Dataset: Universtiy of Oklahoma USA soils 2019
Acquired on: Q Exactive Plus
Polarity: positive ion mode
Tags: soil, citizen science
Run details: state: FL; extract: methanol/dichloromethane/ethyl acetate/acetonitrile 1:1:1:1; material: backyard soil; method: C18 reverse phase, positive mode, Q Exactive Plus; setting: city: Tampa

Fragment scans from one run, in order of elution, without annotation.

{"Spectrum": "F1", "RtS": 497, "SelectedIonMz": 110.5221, "MZ": [69.0452, 70.0405, 70.0657, 72.9377, 77.9993, 78.9990, 83.0607, 87.0045, 88.0047, 93.0450, 96.0096, 97.0099, 99.0137, 106.0152], "relInt": [8, 3, 4, 5, 6, 6, 2, 58, 100, 4, 8, 56, 6, 4]}

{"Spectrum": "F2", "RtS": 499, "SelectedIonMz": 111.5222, "MZ": [55.0549, 57.9355, 69.0708, 70.0200, 70.0241, 70.0657, 78.9995, 79.9971, 88.0046, 89.0023, 97.0100, 98.0075, 100.0120], "relInt": [1, 3, 2, 5, 8, 10, 2, 2, 100, 36, 63, 25, 7]}

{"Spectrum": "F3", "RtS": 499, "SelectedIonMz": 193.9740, "MZ": [58.0659, 107.0493, 135.0441, 176.0705], "relInt": [27, 19, 100, 3]}

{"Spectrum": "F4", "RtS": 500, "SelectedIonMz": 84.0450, "MZ": [55.9043, 56.0502, 57.0535, 84.0448], "relInt": [1, 20, 1, 100]}

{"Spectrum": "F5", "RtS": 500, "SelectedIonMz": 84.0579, "MZ": [56.0502, 67.0548, 84.0560], "relInt": [53, 3, 100]}

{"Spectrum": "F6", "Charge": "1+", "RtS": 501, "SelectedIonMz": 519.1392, "MZ": [73.0473, 91.0578, 114.0735, 149.0451, 167.0553, 190.0716, 225.0421, 266.9988, 281.0513, 283.0302, 299.0613, 344.9759, 359.0287, 415.0356], "relInt": [37, 53, 15, 33, 48, 5, 6, 13, 14, 21, 100, 24, 6, 21]}

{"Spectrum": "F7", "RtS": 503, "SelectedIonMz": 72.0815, "MZ": [55.0185, 55.0550, 57.0580, 72.0813], "relInt": [3, 44, 13, 100]}

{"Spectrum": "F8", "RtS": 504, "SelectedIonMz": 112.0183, "MZ": [59.9309, 70.0656, 79.9971, 88.0049, 89.0023, 95.0248, 97.0098, 98.0076, 100.0143, 101.0119, 107.0128, 112.0182], "relInt": [1, 2, 5, 5, 100, 1, 2, 60, 5, 4, 5, 30]}

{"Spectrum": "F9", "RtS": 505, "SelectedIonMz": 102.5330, "MZ": [56.9655, 58.0659, 59.0611, 60.0451, 60.0642, 68.0929, 70.0132, 74.0970, 79.0184, 88.0234], "relInt": [100, 3, 4, 4, 3, 2, 8, 3, 42, 17]}

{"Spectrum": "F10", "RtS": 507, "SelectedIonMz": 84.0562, "MZ": [56.0502, 57.0535, 68.0628, 84.0559], "relInt": [51, 5, 4, 100]}

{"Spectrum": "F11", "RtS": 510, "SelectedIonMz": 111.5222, "MZ": [56.9653, 57.9355, 70.0405, 70.0657, 78.9994, 79.9971, 88.0046, 89.0023, 97.0098, 98.0075, 98.9615, 100.0143, 106.0150, 107.0121], "relInt": [2, 2, 2, 13, 3, 2, 100, 56, 62, 28, 2, 5, 2, 2]}

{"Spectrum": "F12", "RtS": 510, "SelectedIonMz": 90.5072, "MZ": [65.0391, 70.0655, 72.0814, 83.9079], "relInt": [6, 5, 100, 5]}

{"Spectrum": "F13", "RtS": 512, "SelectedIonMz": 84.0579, "MZ": [56.0501, 84.0560], "relInt": [51, 100]}

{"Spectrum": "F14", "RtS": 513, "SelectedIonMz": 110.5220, "MZ": [69.0453, 70.0405, 70.0657, 72.9376, 77.9991, 78.9993, 83.0609, 87.0044, 88.0046, 93.0450, 96.0097, 97.0098, 99.0135, 106.0150], "relInt": [10, 3, 4, 3, 2, 7, 2, 37, 100, 3, 4, 59, 3, 4]}

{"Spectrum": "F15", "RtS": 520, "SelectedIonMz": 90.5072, "MZ": [70.0658, 72.0813, 78.9669], "relInt": [7, 100, 5]}

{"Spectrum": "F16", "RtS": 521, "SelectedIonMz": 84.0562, "MZ": [53.9679, 56.0502, 57.0535, 71.1028, 84.0560], "relInt": [2, 55, 5, 4, 100]}

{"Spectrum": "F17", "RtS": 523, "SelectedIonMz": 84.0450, "MZ": [56.0502, 57.0536, 81.1004, 84.0448], "relInt": [22, 1, 1, 100]}

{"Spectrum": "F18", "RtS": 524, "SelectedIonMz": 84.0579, "MZ": [51.0027, 52.0032, 56.0502, 57.0533, 84.0560], "relInt": [2, 3, 42, 5, 100]}

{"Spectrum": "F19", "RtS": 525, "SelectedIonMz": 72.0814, "MZ": [53.0394, 55.0185, 55.0549, 56.0392, 56.0501, 57.0580, 59.4452, 69.5372, 72.0813], "relInt": [1, 3, 40, 1, 2, 13, 1, 16, 100]}

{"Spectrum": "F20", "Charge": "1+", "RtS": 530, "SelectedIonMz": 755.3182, "MZ": [74.9387, 239.0069, 275.1582, 319.0942, 334.1174, 335.1246, 403.1876, 419.8787, 437.9061, 444.2142, 504.8994, 523.7430, 755.3167], "relInt": [2, 2, 2, 3, 19, 17, 100, 2, 2, 3, 2, 2, 52]}

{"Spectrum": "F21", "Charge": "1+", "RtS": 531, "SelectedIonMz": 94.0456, "MZ": [53.0393, 56.0289, 71.0296, 80.0349], "relInt": [8, 5, 100, 24]}

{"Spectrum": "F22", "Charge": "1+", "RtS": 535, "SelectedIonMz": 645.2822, "MZ": [59.0832, 114.9063, 133.1008, 265.0831, 265.1093, 375.0571, 403.1860, 406.1823, 427.0567, 645.2810], "relInt": [1, 2, 2, 58, 3, 2, 18, 2, 2, 100]}

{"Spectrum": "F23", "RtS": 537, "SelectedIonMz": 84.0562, "MZ": [56.0502, 57.0535, 84.0561], "relInt": [44, 16, 100]}

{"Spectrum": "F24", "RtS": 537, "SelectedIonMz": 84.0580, "MZ": [56.0502, 57.0536, 67.0549, 77.0671, 84.0560], "relInt": [49, 35, 2, 2, 100]}

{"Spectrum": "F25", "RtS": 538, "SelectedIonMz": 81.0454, "MZ": [54.0346, 79.0546, 81.0452], "relInt": [100, 15, 89]}

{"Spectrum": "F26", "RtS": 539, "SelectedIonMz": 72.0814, "MZ": [53.0395, 55.0185, 55.0550, 56.0504, 57.0580, 72.0814], "relInt": [1, 4, 40, 1, 11, 100]}

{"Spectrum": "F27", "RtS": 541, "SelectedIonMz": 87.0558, "MZ": [59.0610, 70.0657, 87.0556], "relInt": [16, 100, 26]}

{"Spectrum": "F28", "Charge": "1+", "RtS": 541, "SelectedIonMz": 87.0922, "MZ": [54.0248, 59.0611, 70.0657, 73.9822, 87.0921], "relInt": [3, 8, 60, 3, 100]}

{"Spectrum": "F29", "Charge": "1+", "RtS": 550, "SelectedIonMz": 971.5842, "MZ": [203.1424, 219.1739, 301.1767, 369.2027, 413.2291, 443.2374, 459.2356, 677.3898, 694.3664, 733.4285, 734.4321, 897.5106, 938.5861, 971.5822], "relInt": [10, 44, 25, 30, 10, 9, 9, 16, 9, 12, 12, 18, 100, 92]}

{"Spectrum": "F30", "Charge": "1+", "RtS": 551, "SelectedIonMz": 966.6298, "MZ": [83.0495, 107.0494, 147.0800, 161.0959, 163.1114, 175.1115, 188.0830, 203.1064, 203.1425, 217.1580, 219.1017, 219.1739, 259.1686, 639.4194], "relInt": [1, 2, 1, 4, 5, 2, 11, 24, 2, 2, 2, 9, 100, 1]}

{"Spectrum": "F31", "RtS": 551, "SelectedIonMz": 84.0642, "MZ": [56.0502, 57.0535, 70.0485, 84.0639], "relInt": [81, 100, 4, 72]}

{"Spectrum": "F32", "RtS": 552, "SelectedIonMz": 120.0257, "MZ": [70.9962, 73.0483, 102.0915, 103.0545], "relInt": [18, 19, 100, 34]}

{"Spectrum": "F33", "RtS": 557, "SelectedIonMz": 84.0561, "MZ": [56.0501, 57.0535, 70.9474, 84.0562], "relInt": [80, 100, 7, 88]}

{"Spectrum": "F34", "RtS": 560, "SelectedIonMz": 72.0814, "MZ": [51.9438, 53.0393, 55.0185, 55.0550, 56.0502, 57.0579, 58.8924, 69.6888, 72.0813], "relInt": [1, 1, 2, 33, 1, 10, 1, 7, 100]}

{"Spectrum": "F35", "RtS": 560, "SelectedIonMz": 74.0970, "MZ": [56.0502, 57.0342, 57.0704, 74.0969], "relInt": [16, 2, 3, 100]}

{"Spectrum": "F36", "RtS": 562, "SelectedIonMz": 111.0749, "MZ": [57.9354, 68.0501, 70.0294, 70.0406, 70.0657, 78.9993, 83.0608, 88.0046, 94.0657, 97.0098, 98.9618, 100.0128, 106.0149, 111.0748], "relInt": [3, 3, 3, 2, 16, 6, 2, 100, 2, 58, 2, 3, 3, 10]}

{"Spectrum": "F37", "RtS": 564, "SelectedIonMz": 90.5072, "MZ": [61.0368, 72.0449, 72.0813], "relInt": [4, 9, 100]}

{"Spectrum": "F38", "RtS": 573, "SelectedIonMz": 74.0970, "MZ": [56.0502, 57.0342, 57.0706, 74.0969], "relInt": [28, 2, 3, 100]}

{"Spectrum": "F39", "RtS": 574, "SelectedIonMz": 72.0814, "MZ": [53.0392, 54.0345, 55.0186, 55.0549, 56.0501, 57.0580, 70.0656, 72.0813], "relInt": [1, 2, 3, 35, 2, 10, 1, 100]}

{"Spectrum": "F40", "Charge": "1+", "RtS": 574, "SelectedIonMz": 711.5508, "MZ": [69.9871, 105.0695, 188.1419, 216.1377, 234.1484, 244.1315, 290.1388, 308.1486, 322.1272, 326.1582, 327.1631, 364.2114, 382.2208, 494.3456], "relInt": [25, 5, 5, 9, 6, 19, 7, 100, 7, 7, 6, 22, 8, 6]}

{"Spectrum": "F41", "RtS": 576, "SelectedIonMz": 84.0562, "MZ": [56.0502, 57.0535, 67.0297, 67.0548, 84.0562], "relInt": [51, 100, 2, 3, 50]}

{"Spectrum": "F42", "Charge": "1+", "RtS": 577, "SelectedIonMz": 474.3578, "MZ": [57.0704, 69.0704, 71.0861, 158.0964, 160.1119, 172.1107, 206.1173, 222.1120, 250.1057, 270.2228, 288.2316, 316.2262, 362.2316, 474.3553], "relInt": [9, 25, 4, 18, 69, 4, 17, 17, 16, 5, 60, 17, 100, 98]}

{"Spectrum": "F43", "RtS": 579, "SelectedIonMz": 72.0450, "MZ": [53.0393, 54.0345, 55.0186, 55.0549, 56.0502, 57.0580, 70.0657, 72.0449], "relInt": [2, 5, 8, 100, 6, 33, 2, 53]}

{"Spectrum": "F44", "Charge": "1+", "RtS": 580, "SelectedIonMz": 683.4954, "MZ": [174.1276, 216.1387, 234.1488, 244.1336, 262.1443, 290.1373, 308.1483, 335.2179, 364.2125, 391.2820, 407.2388, 430.2940, 519.3655, 683.4960], "relInt": [3, 7, 6, 8, 7, 4, 40, 16, 6, 9, 21, 3, 100, 82]}

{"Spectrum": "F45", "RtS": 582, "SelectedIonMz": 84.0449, "MZ": [56.0502, 57.0535, 67.0296, 84.0448], "relInt": [58, 100, 2, 77]}

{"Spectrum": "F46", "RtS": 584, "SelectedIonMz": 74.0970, "MZ": [56.0502, 57.0342, 57.0705, 74.0969], "relInt": [44, 3, 2, 100]}

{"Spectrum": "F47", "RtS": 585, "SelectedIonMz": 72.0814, "MZ": [53.0393, 54.0346, 55.0185, 55.0549, 56.0502, 57.0580, 70.0656, 72.0813], "relInt": [2, 2, 2, 26, 2, 10, 1, 100]}

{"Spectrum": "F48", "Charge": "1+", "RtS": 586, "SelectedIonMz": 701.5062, "MZ": [302.1714, 314.1705, 319.1255, 320.1829, 347.1930, 375.1884, 376.1720, 431.2520, 459.3180, 460.2994, 487.3162, 488.2997, 589.3852, 701.5060], "relInt": [3, 2, 3, 6, 2, 18, 10, 8, 22, 5, 3, 6, 5, 100]}

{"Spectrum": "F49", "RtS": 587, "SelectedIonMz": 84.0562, "MZ": [56.0502, 57.0535, 67.0297, 67.0549, 84.0563], "relInt": [54, 100, 3, 2, 57]}

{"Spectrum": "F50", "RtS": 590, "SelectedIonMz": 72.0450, "MZ": [53.0393, 54.0345, 55.0185, 55.0549, 56.0502, 57.0580, 70.0656, 72.0449], "relInt": [3, 4, 10, 100, 8, 38, 4, 43]}

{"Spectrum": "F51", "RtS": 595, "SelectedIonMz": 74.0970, "MZ": [56.0502, 57.0342, 57.0705, 74.0969], "relInt": [53, 3, 3, 100]}

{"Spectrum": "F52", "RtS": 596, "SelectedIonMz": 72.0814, "MZ": [53.0393, 54.0345, 55.0186, 55.0549, 56.0502, 57.0580, 70.0656, 72.0813], "relInt": [1, 2, 3, 27, 2, 10, 1, 100]}

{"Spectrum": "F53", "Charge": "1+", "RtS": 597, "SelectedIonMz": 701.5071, "MZ": [153.1762, 320.1086, 320.1817, 347.2667, 348.1799, 375.1879, 376.1733, 431.2515, 444.8340, 459.3174, 460.3040, 477.2574, 589.3813, 701.5058], "relInt": [2, 3, 3, 2, 2, 14, 8, 4, 2, 14, 3, 3, 3, 100]}

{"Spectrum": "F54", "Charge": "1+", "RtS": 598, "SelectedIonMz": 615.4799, "MZ": [57.0706, 96.0562, 123.0804, 177.0881, 179.1036, 193.1196, 196.9497, 309.2032, 337.2332, 469.3487, 497.3842, 538.7111, 576.8530], "relInt": [10, 4, 2, 100, 5, 57, 3, 12, 19, 19, 4, 2, 2]}

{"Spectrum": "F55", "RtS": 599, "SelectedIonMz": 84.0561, "MZ": [56.0502, 57.0535, 67.0295, 67.0547, 84.0562], "relInt": [56, 100, 3, 3, 56]}

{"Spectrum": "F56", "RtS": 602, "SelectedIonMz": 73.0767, "MZ": [55.0548, 56.0502, 73.0765], "relInt": [1, 60, 100]}

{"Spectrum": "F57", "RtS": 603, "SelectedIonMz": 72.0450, "MZ": [53.0393, 54.0345, 55.0186, 55.0549, 56.0501, 57.0580, 70.0656, 72.0449], "relInt": [3, 3, 11, 100, 8, 37, 3, 42]}

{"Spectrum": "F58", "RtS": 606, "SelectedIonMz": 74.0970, "MZ": [56.0502, 57.0342, 57.0704, 74.0969], "relInt": [58, 4, 3, 100]}

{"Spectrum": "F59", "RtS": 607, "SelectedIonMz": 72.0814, "MZ": [53.0394, 54.0345, 55.0186, 55.0549, 56.0502, 57.0580, 70.0657, 72.0813], "relInt": [1, 1, 3, 25, 2, 11, 1, 100]}

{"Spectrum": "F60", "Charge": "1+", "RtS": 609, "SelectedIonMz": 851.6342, "MZ": [242.1542, 243.1383, 260.1630, 270.1480, 288.1586, 298.1451, 306.1667, 316.1561, 332.1494, 334.1644, 350.1553, 352.1747, 458.1396, 464.3006], "relInt": [21, 5, 6, 8, 16, 5, 8, 5, 6, 66, 5, 100, 5, 8]}
